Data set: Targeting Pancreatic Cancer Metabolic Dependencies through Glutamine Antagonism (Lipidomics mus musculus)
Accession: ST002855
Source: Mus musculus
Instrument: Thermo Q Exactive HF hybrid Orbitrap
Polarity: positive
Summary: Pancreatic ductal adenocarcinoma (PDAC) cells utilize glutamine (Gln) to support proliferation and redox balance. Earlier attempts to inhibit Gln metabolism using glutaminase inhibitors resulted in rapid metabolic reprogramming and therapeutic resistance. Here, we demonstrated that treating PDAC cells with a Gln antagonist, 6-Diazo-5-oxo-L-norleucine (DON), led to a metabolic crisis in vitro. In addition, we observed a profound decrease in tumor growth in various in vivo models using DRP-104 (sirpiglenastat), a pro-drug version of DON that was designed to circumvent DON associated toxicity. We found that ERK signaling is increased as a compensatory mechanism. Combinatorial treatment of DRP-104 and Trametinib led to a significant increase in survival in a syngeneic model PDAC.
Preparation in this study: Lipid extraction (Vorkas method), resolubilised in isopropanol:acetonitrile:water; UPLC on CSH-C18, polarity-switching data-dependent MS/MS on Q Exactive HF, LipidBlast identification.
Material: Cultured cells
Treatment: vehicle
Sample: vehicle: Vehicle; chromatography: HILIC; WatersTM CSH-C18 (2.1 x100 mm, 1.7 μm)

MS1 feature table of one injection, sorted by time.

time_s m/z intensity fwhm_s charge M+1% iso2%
714 770.5680 5.1e4 19 1 54 -
714 890.6113 2.5e4 11 1 40 -
714 896.4664 2.1e4 14 2 97 -
716 732.9120 3.3e4 12 1 41 -
716 921.5154 2.1e4 12 - - -
716 981.4441 2.0e4 21 1 79 -
716 827.0049 1.6e4 8 - - -
716 913.5281 1.4e4 11 - - -
716 894.4974 1.3e4 16 - - -
717 836.5378 1.8e5 12 1 42 11
717 852.5017 7.6e4 13 1 57 22
717 1120.3077 6.3e4 9 2 116 -
717 743.5437 6.2e4 9 2 103 -
717 897.4709 5.4e4 14 1 36 26
717 855.4860 5.3e4 8 1 41 -
717 731.5543 3.6e4 14 - - -
717 918.5420 3.1e4 12 1 65 -
717 1191.7760 3.0e4 7 2 90 -
717 1162.7974 3.0e4 9 2 131 -
717 833.4944 2.9e4 12 - - -
717 751.5273 2.6e4 9 2 119 -
717 1149.7884 2.4e4 8 - - -
717 815.0113 2.0e4 11 - - -
717 854.4591 2.0e4 12 - - -
717 897.9720 1.9e4 8 2 101 -
717 822.4916 1.4e4 7 2 135 -
717 711.5199 1.3e4 9 - - -
718 755.0366 2.0e5 9 1 23 -
718 812.4934 1.6e5 12 1 44 28
718 1486.0804 1.5e5 7 1 77 44
718 1464.0978 4.5e4 8 1 90 -
718 825.5012 3.9e4 11 2 104 -
718 867.9902 3.4e4 11 2 79 -
718 924.4906 3.3e4 14 1 49 -
718 1180.7850 3.1e4 5 - - -
718 797.0246 2.7e4 7 - - -
718 795.5327 1.9e4 9 - - -
718 1234.2664 1.8e4 6 - - -
718 661.5284 1.6e4 9 - - -
718 793.0308 1.5e4 7 - - -
